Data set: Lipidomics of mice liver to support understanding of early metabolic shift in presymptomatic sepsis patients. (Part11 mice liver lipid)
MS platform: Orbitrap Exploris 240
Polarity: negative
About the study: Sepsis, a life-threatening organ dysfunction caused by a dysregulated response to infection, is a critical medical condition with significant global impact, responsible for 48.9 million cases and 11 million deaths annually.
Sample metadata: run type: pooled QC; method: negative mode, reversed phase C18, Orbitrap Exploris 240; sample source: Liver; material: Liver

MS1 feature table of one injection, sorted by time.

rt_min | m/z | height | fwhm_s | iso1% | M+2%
5.51 | 831.113 | 7.4e5 | 6 | - | -
5.51 | 925.505 | 7.4e5 | 5 | 54 | 18
5.51 | 987.476 | 4.4e5 | 5 | 59 | -
5.51 | 798.529 | 3.3e5 | 5 | 39 | -
5.51 | 892.086 | 3.1e5 | 9 | 87 | 83
5.51 | 902.114 | 2.6e5 | 4 | - | -
5.51 | 1055.462 | 2.5e5 | 5 | 61 | -
5.51 | 249.978 | 1.7e5 | 6 | - | -
5.51 | 1069.098 | 1.7e5 | 7 | 83 | 52
5.51 | 905.115 | 1.5e5 | 7 | 62 | -
5.51 | 734.477 | 1.5e5 | 7 | 41 | -
5.51 | 938.042 | 1.5e5 | 6 | 57 | 48
5.52 | 888.061 | 1.3e6 | 5 | 64 | 66
5.52 | 671.099 | 3.1e5 | 5 | 43 | 35
5.52 | 993.491 | 3.1e5 | 5 | 50 | -
5.52 | 928.014 | 2.8e5 | 5 | 59 | 87
5.52 | 901.038 | 2.7e5 | 5 | 72 | 67
5.52 | 955.486 | 1.8e5 | 4 | - | -
5.53 | 833.035 | 6.2e5 | 6 | 66 | 92
5.53 | 802.121 | 6.0e5 | 5 | - | -
5.53 | 909.089 | 4.7e5 | 6 | 63 | 55
5.53 | 811.126 | 3.9e5 | 5 | 56 | 46
5.53 | 203.087 | 3.7e5 | 7 | - | -
5.53 | 744.172 | 2.4e5 | 4 | - | -
5.53 | 653.088 | 2.0e5 | 5 | 63 | -
5.53 | 927.093 | 1.6e5 | 5 | - | -
5.53 | 1487.281 | 1.6e5 | 3 | 106 | -
5.53 | 928.094 | 1.6e5 | 5 | - | -
5.54 | 832.113 | 4.6e5 | 5 | - | -
5.54 | 815.138 | 4.5e5 | 6 | 75 | 73
5.54 | 891.009 | 3.1e5 | 5 | 60 | 78
5.54 | 903.115 | 2.6e5 | 5 | 66 | -
5.54 | 872.083 | 2.4e5 | 6 | 69 | 59
5.54 | 201.071 | 2.2e5 | 6 | - | -
5.54 | 876.037 | 1.9e5 | 6 | - | -
5.54 | 866.007 | 1.4e5 | 5 | - | -
5.55 | 865.104 | 2.1e5 | 6 | - | -
5.56 | 378.918 | 2.5e5 | 21 | - | -
5.60 | 736.492 | 8.1e5 | 7 | 45 | 13
5.61 | 1020.018 | 2.6e5 | 8 | 79 | 57
5.61 | 885.196 | 2.5e5 | 5 | 68 | 81
5.62 | 1018.020 | 2.1e5 | 8 | 84 | -
5.63 | 1028.049 | 6.9e5 | 7 | 83 | 101
5.63 | 1023.177 | 1.4e5 | 6 | - | -
5.64 | 929.132 | 1.2e6 | 7 | 77 | 104
5.64 | 755.133 | 3.3e5 | 5 | 56 | 39
5.64 | 983.050 | 3.2e5 | 6 | 90 | 104
5.64 | 1072.505 | 1.9e5 | 8 | 70 | -
5.65 | 956.152 | 1.3e6 | 7 | 84 | 72
5.65 | 256.955 | 1.0e6 | 39 | - | -
5.65 | 942.547 | 6.0e5 | 8 | 53 | 17
5.65 | 849.111 | 5.5e5 | 6 | 68 | 61
5.65 | 1055.131 | 4.5e5 | 5 | 78 | 71
5.65 | 1004.519 | 3.0e5 | 8 | 62 | 27
5.65 | 864.530 | 2.2e5 | 7 | 52 | 61
5.65 | 821.114 | 2.1e5 | 6 | 73 | 60
5.65 | 252.997 | 1.9e5 | 12 | - | -
5.65 | 1059.115 | 1.6e5 | 7 | 68 | 58
5.65 | 1029.127 | 1.4e5 | 8 | 52 | -
5.66 | 806.100 | 6.9e5 | 5 | 56 | 23
5.66 | 1038.079 | 5.8e5 | 4 | 95 | 78
5.66 | 965.157 | 2.2e5 | 6 | 89 | 89
5.66 | 1010.535 | 2.2e5 | 7 | - | -
5.66 | 204.974 | 1.6e5 | 37 | - | -
5.66 | 228.960 | 1.5e5 | 28 | - | -
5.67 | 1081.476 | 1.5e5 | 6 | 43 | -
5.68 | 782.497 | 1.2e6 | 6 | 47 | 17
5.68 | 210.950 | 1.2e6 | 44 | - | -
5.68 | 955.130 | 4.1e5 | 15 | - | -
5.68 | 951.521 | 3.6e5 | 6 | 53 | 23
5.68 | 1013.490 | 2.3e5 | 6 | 65 | -
5.68 | 890.449 | 1.5e5 | 7 | - | -
5.69 | 493.242 | 6.2e5 | 29 | 30 | -
5.71 | 779.115 | 7.6e5 | 6 | 68 | 84
5.71 | 299.002 | 5.3e5 | 22 | - | -
5.71 | 828.479 | 2.7e5 | 6 | 46 | -
5.71 | 221.842 | 2.1e5 | 24 | - | -
5.71 | 901.505 | 1.8e5 | 7 | 58 | -
5.72 | 857.131 | 1.4e6 | 5 | 73 | -
5.72 | 860.106 | 1.1e6 | 7 | 78 | -
5.72 | 346.018 | 2.8e5 | 16 | - | -
5.72 | 808.138 | 2.7e5 | 4 | 35 | -
5.72 | 810.507 | 2.7e5 | 7 | 58 | -
5.72 | 892.530 | 2.5e5 | 6 | 49 | -
5.72 | 807.138 | 2.3e5 | 5 | - | -
5.72 | 806.137 | 2.1e5 | 3 | - | -
5.72 | 920.075 | 2.0e5 | 7 | - | -
5.73 | 774.529 | 9.5e5 | 8 | 43 | 13
5.73 | 801.119 | 4.7e5 | 5 | 81 | -
5.73 | 838.011 | 3.9e5 | 5 | 60 | 95
5.73 | 848.040 | 3.7e5 | 5 | 85 | 81
5.73 | 219.845 | 3.3e5 | 37 | - | -
5.73 | 878.032 | 2.9e5 | 5 | 72 | 93
5.73 | 952.050 | 2.0e5 | 7 | 93 | 103
5.73 | 919.075 | 2.0e5 | 6 | - | -
5.73 | 921.074 | 2.0e5 | 5 | 74 | 36
5.73 | 842.006 | 1.9e5 | 6 | - | -
5.73 | 870.002 | 1.8e5 | 5 | - | -
5.73 | 207.976 | 1.6e5 | 29 | - | -
5.73 | 868.004 | 1.4e5 | 5 | - | -
5.74 | 817.158 | 1.1e6 | 6 | 73 | 60
5.74 | 979.130 | 7.6e5 | 5 | 88 | 78
5.74 | 727.107 | 4.8e5 | 5 | 64 | 49
5.74 | 853.136 | 4.4e5 | 5 | - | -
5.74 | 655.067 | 3.8e5 | 7 | 65 | 45
5.74 | 879.097 | 1.6e5 | 6 | - | -
5.75 | 747.115 | 5.9e5 | 5 | 49 | 22
5.75 | 855.132 | 4.4e5 | 6 | 67 | -
5.75 | 854.135 | 3.8e5 | 5 | - | -
5.75 | 880.152 | 3.7e5 | 5 | 78 | 56
5.75 | 944.020 | 1.8e5 | 7 | 87 | 70
5.75 | 943.023 | 1.4e5 | 5 | - | -
5.76 | 951.137 | 3.5e5 | 5 | - | -
5.78 | 848.544 | 6.0e5 | 8 | 57 | -
5.78 | 934.128 | 5.1e5 | 12 | - | -
5.79 | 822.116 | 1.6e5 | 6 | - | -
5.79 | 755.114 | 1.5e5 | 4 | 65 | 50
5.80 | 1030.048 | 1.3e6 | 7 | - | -
5.80 | 1028.049 | 1.2e6 | 7 | - | -
5.80 | 1020.018 | 8.8e5 | 6 | 70 | 56
5.80 | 935.125 | 6.1e5 | 8 | 59 | 40
5.80 | 1055.131 | 3.0e5 | 7 | 81 | -
5.80 | 1041.083 | 2.0e5 | 7 | 48 | -
5.81 | 1018.020 | 6.3e5 | 7 | 85 | -
5.81 | 985.049 | 4.4e5 | 7 | 70 | 56
5.81 | 983.050 | 4.0e5 | 7 | 96 | -
5.81 | 965.159 | 2.5e5 | 7 | - | -
5.81 | 966.158 | 2.4e5 | 6 | 88 | 56
5.81 | 808.513 | 2.4e5 | 8 | - | -
5.81 | 984.125 | 1.7e5 | 7 | 65 | 43
5.81 | 1059.109 | 1.6e5 | 8 | 80 | 71
5.81 | 823.115 | 1.6e5 | 6 | 59 | -
5.81 | 1043.024 | 1.4e5 | 7 | - | -
5.82 | 952.139 | 7.0e5 | 8 | - | -
5.82 | 849.111 | 6.4e5 | 6 | 69 | 65
5.82 | 954.133 | 6.2e5 | 17 | - | -
5.82 | 878.148 | 1.7e5 | 7 | - | -
5.84 | 1029.050 | 1.0e6 | 7 | - | -
5.84 | 1031.048 | 8.4e5 | 6 | 73 | -
5.84 | 1038.078 | 3.9e5 | 7 | 94 | 74
5.84 | 821.116 | 1.9e5 | 8 | - | -
5.84 | 1024.015 | 1.6e5 | 5 | 54 | -
5.84 | 733.550 | 1.5e5 | 6 | - | -
5.85 | 778.044 | 6.6e5 | 5 | 60 | 99
5.85 | 788.073 | 4.2e5 | 6 | 74 | 77
5.85 | 782.041 | 3.8e5 | 5 | 33 | 16
5.85 | 741.154 | 2.9e5 | 5 | - | -
5.85 | 770.013 | 2.1e5 | 5 | 53 | 59
5.86 | 768.016 | 1.9e5 | 5 | 62 | -
5.87 | 819.131 | 2.0e5 | 5 | 60 | -
5.88 | 742.154 | 1.9e5 | 7 | - | -
5.89 | 836.544 | 4.3e5 | 7 | 68 | -
5.89 | 927.521 | 1.4e5 | 6 | - | -
5.91 | 939.161 | 8.7e5 | 6 | 93 | 87
5.91 | 902.114 | 1.7e5 | 7 | - | -
5.92 | 930.012 | 1.9e5 | 7 | - | -
5.93 | 930.502 | 4.6e5 | 7 | 58 | -
5.93 | 672.100 | 4.0e5 | 5 | 58 | -
5.93 | 835.033 | 3.9e5 | 6 | 50 | 43
5.93 | 936.517 | 3.2e5 | 7 | - | -
5.93 | 790.515 | 2.8e5 | 7 | 54 | -
5.93 | 828.155 | 2.3e5 | 7 | - | -
5.93 | 917.020 | 2.2e5 | 6 | 54 | -
5.93 | 852.507 | 2.1e5 | 7 | 49 | -
5.95 | 831.113 | 1.2e6 | 6 | 63 | 87
5.95 | 802.122 | 1.1e6 | 7 | - | -
5.95 | 1487.286 | 7.4e5 | 5 | 146 | -
5.95 | 888.062 | 7.4e5 | 7 | 62 | 48
5.95 | 815.141 | 5.8e5 | 7 | 71 | -
5.95 | 671.099 | 5.6e5 | 6 | - | -
5.95 | 833.035 | 4.1e5 | 7 | - | -
5.95 | 903.118 | 4.0e5 | 6 | 84 | -
5.95 | 891.009 | 2.7e5 | 5 | 67 | 92
5.95 | 826.061 | 2.6e5 | 7 | - | -
5.95 | 744.174 | 2.4e5 | 5 | - | -
5.95 | 892.082 | 2.3e5 | 10 | 49 | 54
5.95 | 872.082 | 2.0e5 | 5 | - | -
5.95 | 813.123 | 1.8e5 | 4 | - | -
5.95 | 830.155 | 1.8e5 | 6 | - | -
5.95 | 914.016 | 1.7e5 | 6 | 71 | -
5.95 | 866.007 | 1.6e5 | 5 | 72 | -
5.95 | 654.089 | 1.6e5 | 5 | - | -
5.96 | 871.999 | 1.3e6 | 6 | 57 | 22
5.96 | 834.035 | 3.7e5 | 5 | - | -
5.96 | 927.093 | 2.9e5 | 5 | 42 | -
5.96 | 653.088 | 2.3e5 | 6 | - | -
5.96 | 929.016 | 2.1e5 | 6 | - | -
5.96 | 1066.477 | 2.1e5 | 6 | 71 | -
5.96 | 858.503 | 1.6e5 | 7 | - | -
5.97 | 868.531 | 8.8e5 | 8 | 64 | -
5.97 | 909.088 | 6.2e5 | 7 | 82 | 64
5.97 | 905.114 | 5.5e5 | 7 | 65 | 61
5.97 | 998.489 | 3.2e5 | 9 | 58 | -
5.97 | 829.155 | 1.9e5 | 6 | - | -
5.97 | 1004.508 | 1.6e5 | 5 | - | -
5.97 | 902.035 | 1.4e5 | 5 | 90 | -
5.98 | 865.104 | 3.1e5 | 7 | - | -
5.98 | 812.125 | 2.0e5 | 6 | - | -
5.98 | 827.060 | 1.8e5 | 7 | - | -
5.98 | 877.116 | 1.8e5 | 4 | - | -
5.98 | 937.522 | 1.5e5 | 7 | - | -
5.99 | 928.015 | 2.3e5 | 8 | - | -
5.99 | 1072.092 | 1.7e5 | 3 | - | -
6.01 | 953.122 | 9.5e5 | 12 | 88 | 84
6.01 | 221.025 | 5.4e5 | 30 | - | -
6.01 | 341.049 | 4.0e5 | 39 | - | -
6.02 | 854.041 | 4.3e5 | 3 | 66 | 108
6.02 | 1070.097 | 1.9e5 | 6 | - | -
6.03 | 817.152 | 9.9e5 | 3 | 59 | 55
6.03 | 864.069 | 6.3e5 | 3 | 54 | 61
6.03 | 854.494 | 3.6e5 | 4 | - | -
6.03 | 829.114 | 2.5e5 | 3 | - | -
6.03 | 1049.508 | 1.8e5 | 4 | - | -
6.03 | 902.521 | 1.7e5 | 4 | - | -
6.03 | 1067.114 | 1.5e5 | 7 | 103 | -
6.04 | 747.169 | 1.4e6 | 3 | 63 | 49
6.04 | 841.535 | 3.6e5 | 5 | 58 | -
6.04 | 916.465 | 3.0e5 | 4 | - | -
6.04 | 840.530 | 2.8e5 | 5 | - | -
6.04 | 981.520 | 2.7e5 | 3 | - | -
6.04 | 768.188 | 2.2e5 | 3 | - | -
6.05 | 918.546 | 8.6e5 | 8 | 46 | -
6.05 | 773.203 | 4.7e5 | 5 | - | -
6.05 | 639.127 | 4.2e5 | 4 | - | -
6.05 | 892.532 | 2.9e5 | 4 | - | -
6.05 | 769.189 | 2.9e5 | 3 | - | -
6.05 | 874.100 | 2.0e5 | 6 | - | -
6.05 | 569.086 | 1.7e5 | 3 | - | -
6.06 | 986.535 | 3.0e5 | 5 | - | -
6.08 | 976.134 | 1.2e6 | 3 | 74 | 89
6.08 | 567.088 | 6.4e5 | 5 | - | -
6.09 | 684.172 | 8.9e5 | 5 | 60 | -
6.10 | 998.161 | 7.8e5 | 12 | - | -
6.10 | 990.208 | 6.1e5 | 7 | - | -
6.10 | 921.180 | 5.8e5 | 14 | 63 | -
6.10 | 960.135 | 3.7e5 | 6 | - | -
6.11 | 203.074 | 1.2e6 | 6 | - | -
6.11 | 999.160 | 1.0e6 | 10 | - | -
6.11 | 857.208 | 4.7e5 | 7 | - | -
6.11 | 993.098 | 4.4e5 | 6 | - | -
6.11 | 971.102 | 4.4e5 | 12 | - | -
6.11 | 993.188 | 4.0e5 | 5 | - | -
6.12 | 299.044 | 1.2e6 | 6 | - | -
6.12 | 913.192 | 9.0e5 | 7 | 72 | -
6.12 | 655.158 | 6.2e5 | 7 | - | -
6.12 | 859.534 | 5.3e5 | 8 | - | -
6.12 | 227.492 | 4.8e5 | 7 | - | -
6.12 | 1016.164 | 4.8e5 | 7 | - | -
6.12 | 1005.090 | 4.7e5 | 5 | - | -
6.13 | 911.194 | 1.1e6 | 6 | - | -
6.13 | 227.496 | 5.4e5 | 7 | - | -
6.13 | 219.307 | 4.1e5 | 6 | - | -
6.14 | 201.071 | 1.1e6 | 5 | - | -
6.14 | 879.103 | 8.6e5 | 4 | - | -
6.14 | 902.215 | 8.6e5 | 7 | - | -
6.14 | 932.134 | 7.0e5 | 7 | - | -
6.14 | 989.208 | 6.4e5 | 7 | - | -
6.14 | 953.177 | 4.9e5 | 14 | - | -
6.14 | 502.859 | 2.9e5 | 9 | - | -
6.15 | 873.180 | 1.2e6 | 8 | - | -
6.15 | 997.161 | 1.0e6 | 10 | - | -
6.15 | 745.502 | 8.2e5 | 6 | 50 | -
6.15 | 317.072 | 6.8e5 | 5 | - | -
6.15 | 1015.166 | 5.4e5 | 8 | - | -
6.15 | 975.100 | 4.4e5 | 7 | - | -
6.15 | 219.557 | 4.1e5 | 6 | - | -
6.16 | 945.203 | 1.3e6 | 8 | 70 | -
6.16 | 760.492 | 1.1e6 | 5 | - | -
6.16 | 912.195 | 6.4e5 | 7 | - | -
6.16 | 907.211 | 5.8e5 | 7 | - | -
6.16 | 242.944 | 5.6e5 | 8 | - | -
6.16 | 243.053 | 5.0e5 | 5 | - | -
6.17 | 898.203 | 8.3e5 | 8 | - | -
6.17 | 931.133 | 6.8e5 | 10 | - | -
6.17 | 1018.086 | 3.5e5 | 5 | - | -
6.17 | 948.133 | 2.3e5 | 4 | - | -
6.18 | 956.073 | 1.4e6 | 12 | 82 | -
6.18 | 977.133 | 5.7e5 | 12 | - | -
6.18 | 288.937 | 4.3e5 | 8 | - | -
6.18 | 923.179 | 2.8e5 | 3 | - | -
6.18 | 993.184 | 2.7e5 | 3 | - | -
6.20 | 970.098 | 5.1e5 | 10 | - | -
6.20 | 863.163 | 4.7e5 | 3 | 73 | -
6.20 | 994.046 | 3.1e5 | 3 | - | -
6.21 | 960.149 | 3.7e5 | 4 | - | -
6.21 | 929.133 | 3.6e5 | 5 | - | -
6.21 | 570.846 | 3.3e5 | 3 | - | -
6.22 | 210.950 | 2.9e5 | 4 | - | -
6.24 | 758.149 | 2.3e5 | 3 | - | -
6.25 | 771.516 | 2.6e5 | 8 | - | -
6.26 | 768.188 | 7.0e5 | 8 | 52 | -
6.26 | 227.496 | 4.4e5 | 7 | - | -
6.26 | 813.033 | 4.2e5 | 7 | - | -
6.26 | 760.147 | 2.2e5 | 7 | - | -
6.27 | 771.146 | 1.0e6 | 7 | 69 | 65
6.27 | 742.154 | 7.4e5 | 8 | - | -
6.27 | 1024.505 | 5.8e5 | 8 | 54 | -
6.27 | 775.068 | 4.6e5 | 6 | - | -
6.27 | 813.192 | 4.2e5 | 7 | - | -
6.27 | 720.192 | 3.3e5 | 5 | - | -
6.27 | 843.149 | 3.2e5 | 6 | - | -
6.28 | 809.038 | 1.2e6 | 8 | - | -
6.28 | 755.175 | 1.1e6 | 8 | 64 | -
6.28 | 641.126 | 8.0e5 | 6 | 39 | -
6.28 | 525.078 | 4.3e5 | 6 | - | -
6.28 | 774.069 | 3.8e5 | 8 | - | -
6.28 | 567.088 | 3.7e5 | 7 | - | -
6.28 | 417.071 | 3.7e5 | 5 | - | -
6.28 | 773.203 | 2.0e5 | 6 | - | -
6.29 | 1367.351 | 1.2e6 | 6 | - | -
6.29 | 808.036 | 1.1e6 | 8 | - | -
6.29 | 956.517 | 9.1e5 | 7 | 55 | -
6.29 | 849.120 | 8.2e5 | 7 | - | -
6.29 | 203.074 | 8.1e5 | 6 | - | -
6.29 | 803.102 | 6.5e5 | 8 | - | -
6.29 | 816.531 | 5.9e5 | 7 | 65 | -
6.29 | 963.538 | 2.9e5 | 5 | - | -
6.29 | 844.148 | 2.8e5 | 5 | - | -
6.29 | 823.063 | 2.8e5 | 7 | - | -
6.30 | 640.129 | 8.3e5 | 7 | - | -
6.30 | 871.533 | 6.7e5 | 8 | 57 | -
6.30 | 748.491 | 5.5e5 | 7 | - | -
6.30 | 864.162 | 4.3e5 | 3 | 68 | -
6.30 | 878.522 | 3.8e5 | 6 | - | -
6.30 | 878.129 | 3.1e5 | 9 | - | -
6.30 | 389.076 | 2.4e5 | 8 | - | -
6.30 | 843.549 | 2.3e5 | 5 | - | -
6.31 | 811.036 | 8.1e5 | 8 | 81 | -
6.31 | 1009.129 | 6.5e5 | 8 | 95 | 86
6.31 | 757.173 | 6.3e5 | 8 | - | -
6.31 | 773.068 | 4.2e5 | 8 | - | -
6.31 | 851.119 | 3.9e5 | 8 | - | -
6.31 | 885.550 | 2.4e5 | 4 | - | -
6.32 | 821.065 | 1.1e6 | 7 | 59 | -
6.32 | 962.535 | 5.1e5 | 7 | - | -
6.32 | 850.120 | 4.2e5 | 8 | - | -
6.32 | 884.517 | 3.9e5 | 6 | - | -
6.32 | 812.544 | 3.8e5 | 6 | - | -
6.32 | 963.080 | 3.7e5 | 5 | - | -
6.32 | 806.103 | 3.2e5 | 6 | - | -
6.32 | 1013.122 | 1.9e5 | 5 | - | -
6.32 | 889.161 | 1.7e5 | 5 | - | -
6.34 | 931.143 | 5.0e5 | 10 | - | -
6.34 | 655.068 | 4.4e5 | 6 | - | -
6.34 | 745.116 | 2.3e5 | 4 | - | -
6.34 | 325.184 | 2.0e5 | 9 | - | -
6.34 | 944.020 | 1.9e5 | 8 | - | -
6.35 | 855.132 | 7.4e5 | 6 | 61 | 33
6.35 | 854.134 | 5.0e5 | 7 | - | -
6.35 | 1008.148 | 4.2e5 | 8 | - | -
6.35 | 968.173 | 4.0e5 | 7 | 71 | -
6.35 | 879.128 | 3.4e5 | 10 | - | -
6.35 | 786.508 | 3.3e5 | 6 | 59 | -
6.35 | 311.169 | 2.0e5 | 8 | - | -
6.35 | 957.151 | 1.9e5 | 5 | - | -
6.36 | 853.134 | 5.7e5 | 11 | - | -
6.36 | 877.128 | 4.3e5 | 10 | - | -
6.36 | 952.051 | 3.8e5 | 10 | - | -
6.36 | 881.155 | 3.6e5 | 6 | - | -
6.36 | 954.049 | 3.6e5 | 10 | - | -
6.36 | 929.133 | 3.5e5 | 6 | 92 | -
6.36 | 1012.124 | 2.9e5 | 7 | - | -
6.36 | 967.172 | 2.6e5 | 10 | - | -
6.36 | 958.146 | 2.0e5 | 4 | - | -
6.36 | 997.161 | 1.8e5 | 6 | - | -
6.37 | 256.955 | 7.9e5 | 9 | - | -
6.37 | 880.153 | 3.6e5 | 7 | - | -
6.37 | 341.049 | 3.5e5 | 7 | - | -
6.37 | 999.160 | 1.8e5 | 6 | - | -
6.37 | 225.025 | 1.5e5 | 3 | - | -
6.37 | 991.188 | 1.5e5 | 4 | - | -
6.38 | 961.071 | 2.6e5 | 8 | - | -
6.38 | 1083.145 | 2.6e5 | 7 | 100 | 87
6.38 | 780.479 | 2.0e5 | 5 | - | -
6.39 | 299.002 | 3.5e5 | 7 | - | -
6.39 | 221.842 | 2.0e5 | 5 | - | -
6.39 | 895.207 | 1.6e5 | 5 | - | -
6.40 | 210.950 | 9.2e5 | 8 | - | -
6.40 | 493.242 | 4.4e5 | 9 | 26 | -
6.40 | 346.018 | 2.0e5 | 8 | - | -
6.41 | 221.025 | 4.0e5 | 15 | - | -
6.41 | 219.845 | 2.9e5 | 5 | - | -
6.42 | 769.148 | 4.3e5 | 5 | 62 | -
6.42 | 873.159 | 3.3e5 | 9 | 67 | 62
6.42 | 288.936 | 2.6e5 | 9 | - | -
6.45 | 434.872 | 1.7e5 | 6 | - | -
6.47 | 863.164 | 1.3e6 | 7 | 82 | 64
6.47 | 941.160 | 2.7e5 | 3 | - | -
6.47 | 833.041 | 2.6e5 | 3 | - | -
6.47 | 294.885 | 2.3e5 | 3 | - | -
6.48 | 773.143 | 1.1e6 | 8 | 61 | -
6.48 | 754.177 | 6.3e5 | 7 | - | -
6.48 | 842.147 | 3.4e5 | 3 | - | -
6.49 | 736.492 | 1.4e6 | 7 | 39 | -
6.49 | 744.151 | 3.6e5 | 5 | - | -
6.50 | 742.155 | 9.0e5 | 8 | - | -
6.50 | 766.096 | 6.6e5 | 6 | - | -
6.50 | 813.193 | 4.4e5 | 5 | - | -
6.51 | 849.122 | 1.2e6 | 8 | - | -
6.51 | 611.132 | 1.2e6 | 7 | 50 | 37
